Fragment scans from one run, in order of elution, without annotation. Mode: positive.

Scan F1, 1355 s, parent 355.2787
337.161(1000)
263.187(738)
266.908(492)
245.212(264)
281.175(195)
295.056(115)
255.145(113)
103.038(85)
311.132(81)
285.006(80)
338.228(76)
299.267(76)
175.166(71)
267.962(70)

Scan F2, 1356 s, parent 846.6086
661.585(1000)
829.651(153)
828.888(141)
787.502(82)
564.148(78)
748.629(76)
803.401(75)
679.615(75)
837.921(70)
759.697(64)
562.144(60)
819.331(57)
639.677(45)
662.377(44)

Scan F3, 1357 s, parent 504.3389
445.263(1000)
104.106(389)
504.335(305)
108.043(20)
122.070(19)
461.257(14)

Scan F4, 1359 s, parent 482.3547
104.106(1000)
482.353(401)
184.071(172)
124.998(29)

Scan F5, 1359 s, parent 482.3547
104.078(1000)
421.288(176)
465.485(176)
464.471(83)
439.358(64)
283.236(38)
184.117(37)
423.335(33)
473.770(24)
405.441(17)
463.387(16)
167.955(11)

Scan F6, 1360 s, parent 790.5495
605.618(1000)
732.375(390)
773.637(181)
772.543(173)
730.496(167)
731.527(137)
649.480(124)
591.397(68)
692.618(65)
705.383(44)
706.396(38)
653.620(37)
733.241(36)
561.407(33)

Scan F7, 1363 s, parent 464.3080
293.299(1000)
311.310(352)
292.296(188)
391.275(85)
310.306(64)
447.301(38)
213.050(17)
109.100(17)
390.271(14)
95.084(14)
259.008(10)

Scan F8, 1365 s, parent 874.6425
689.761(1000)
787.578(214)
856.578(92)
771.432(83)
857.518(74)
592.458(74)
838.312(65)
816.633(59)
830.296(52)
789.159(52)
864.919(50)
814.275(49)
690.509(47)
321.401(45)

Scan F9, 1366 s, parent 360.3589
360.358(1000)
119.084(820)
240.265(220)
242.281(37)
91.053(12)
136.110(10)

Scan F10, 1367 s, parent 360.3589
360.359(1000)
240.225(583)
119.038(309)
242.242(140)
343.224(16)
342.266(16)
241.053(8)
287.193(7)
91.068(7)
268.244(6)
117.088(6)

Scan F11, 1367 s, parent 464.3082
292.296(1000)
310.306(509)
464.307(246)
446.297(233)
390.272(147)
155.009(42)
142.025(19)
95.084(18)
98.983(14)
173.019(13)
109.100(11)

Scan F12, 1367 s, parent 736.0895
673.056(1000)
127.074(966)
184.071(599)
109.064(334)
99.043(213)
155.068(165)
617.030(144)
99.079(123)
173.079(84)
185.074(81)
191.141(46)
192.144(21)
645.064(17)
677.863(16)

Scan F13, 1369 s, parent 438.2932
266.281(1000)
284.291(421)
420.282(185)
438.292(178)
364.257(113)
155.008(31)

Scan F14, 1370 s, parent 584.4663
133.084(1000)
177.110(209)
219.171(138)
117.089(98)
220.175(95)
97.100(59)
111.116(40)
104.106(38)
131.068(29)
311.290(19)
221.136(15)
135.100(14)
99.116(14)
184.071(11)

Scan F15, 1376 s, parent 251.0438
233.202(1000)
175.009(284)
215.209(136)
123.128(95)
149.151(87)
205.222(84)
117.057(84)
234.245(62)
137.073(60)
193.138(46)
209.098(46)
223.061(41)
191.211(34)
135.168(33)

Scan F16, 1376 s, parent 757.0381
184.071(1000)
757.036(483)
311.291(162)
566.266(138)
565.266(86)
146.980(77)
561.486(35)
503.932(32)
128.951(31)
191.997(29)
305.213(27)
522.109(27)
319.197(27)
409.435(27)

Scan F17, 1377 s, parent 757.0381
739.461(1000)
311.344(947)
697.572(891)
738.519(800)
672.375(605)
184.041(482)
698.547(414)
671.379(409)
696.545(349)
733.459(330)
658.613(300)
740.130(275)
701.616(274)
602.460(268)

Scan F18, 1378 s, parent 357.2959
296.291(1000)
115.038(354)
316.854(308)
227.922(185)
287.003(157)
267.964(89)
326.849(65)
105.032(47)
282.274(40)
285.007(35)
95.084(35)
105.068(34)
117.069(31)
237.917(30)

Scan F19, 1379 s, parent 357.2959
245.119(1000)
296.353(931)
339.169(632)
227.171(392)
340.164(325)
357.297(323)
115.132(267)
325.343(201)
237.170(148)
133.045(120)
268.989(110)
255.222(79)
301.299(73)
282.228(65)

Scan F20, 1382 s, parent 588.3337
588.334(1000)
370.170(565)
152.005(325)
219.172(265)
241.153(85)
425.321(8)

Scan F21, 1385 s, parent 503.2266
377.087(1000)
503.225(580)
321.025(456)
122.070(295)
433.149(183)
447.162(154)
117.009(115)
147.019(109)
444.248(69)
382.273(58)
347.076(45)
403.139(34)
281.044(25)
443.230(24)

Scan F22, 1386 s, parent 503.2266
433.132(1000)
377.113(964)
447.163(315)
486.488(43)
382.434(25)
443.258(17)
467.232(16)
444.363(14)
442.218(13)
433.959(13)
429.223(12)
281.034(11)
376.227(10)

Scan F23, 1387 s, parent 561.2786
543.274(1000)
544.412(773)
463.310(177)
526.456(175)
517.774(148)
501.182(147)
441.526(142)
533.516(140)
476.210(139)
487.445(133)
503.377(131)
525.324(129)
235.092(112)
192.918(109)

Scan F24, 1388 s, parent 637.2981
581.235(1000)
525.173(415)
393.082(163)
637.297(124)
337.019(71)
469.111(50)
239.043(15)
147.115(15)
295.106(12)

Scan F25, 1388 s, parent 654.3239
581.236(1000)
637.296(342)
525.168(326)
526.160(120)
330.358(67)
415.899(64)
347.858(61)
353.121(59)
639.792(58)
291.886(57)
362.133(57)
400.337(56)
133.090(55)
313.210(54)

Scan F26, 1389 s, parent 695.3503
610.426(1000)
686.949(248)
678.569(220)
676.314(177)
592.832(161)
474.869(139)
639.281(134)
677.548(131)
659.926(121)
509.246(96)
547.365(93)
311.297(85)
266.307(83)
466.381(83)

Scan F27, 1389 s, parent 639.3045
583.241(1000)
527.179(336)
582.238(209)
526.176(154)
639.304(131)
394.085(70)
395.087(69)
393.082(42)
338.023(32)
337.019(29)
471.117(28)
339.026(26)
470.116(26)
525.170(21)

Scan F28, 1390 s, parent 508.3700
421.330(1000)
447.235(664)
168.132(319)
453.185(130)
451.100(117)
472.435(102)
253.953(76)
326.286(67)
367.922(60)
307.144(48)
279.272(37)

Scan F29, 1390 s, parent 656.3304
639.440(1000)
638.762(140)
611.554(110)
371.378(66)
478.036(48)
629.387(47)
600.467(46)
610.362(37)
582.724(34)
415.361(31)
647.435(29)
599.007(28)
613.463(24)
239.158(24)

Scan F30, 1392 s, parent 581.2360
581.237(1000)
525.174(637)
393.083(225)
526.178(151)
337.020(109)
469.113(99)
394.086(31)
239.044(24)
470.116(20)
147.115(20)
295.107(17)
338.024(10)
189.162(10)
219.172(8)

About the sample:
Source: Homo sapiens
Mass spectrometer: LTQ Orbitrap Velos
Study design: Human Calu-3 lung cells were infected with pandemic H1N1 influenza virus (Cal04) or mock-infected, and lipids were profiled over a time course. Five biological replicates per condition and time point were collected.
Preparation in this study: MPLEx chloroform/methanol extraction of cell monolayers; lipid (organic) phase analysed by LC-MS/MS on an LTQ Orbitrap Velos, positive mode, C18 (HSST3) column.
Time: 48 h
Treatment: mock infection
Extract: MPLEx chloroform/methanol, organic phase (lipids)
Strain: Calu-3
Material: cultured lung cells, lipid extract
Method: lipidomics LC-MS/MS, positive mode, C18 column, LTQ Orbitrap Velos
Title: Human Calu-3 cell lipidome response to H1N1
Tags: omics, lipidomics, H7N9
Accession: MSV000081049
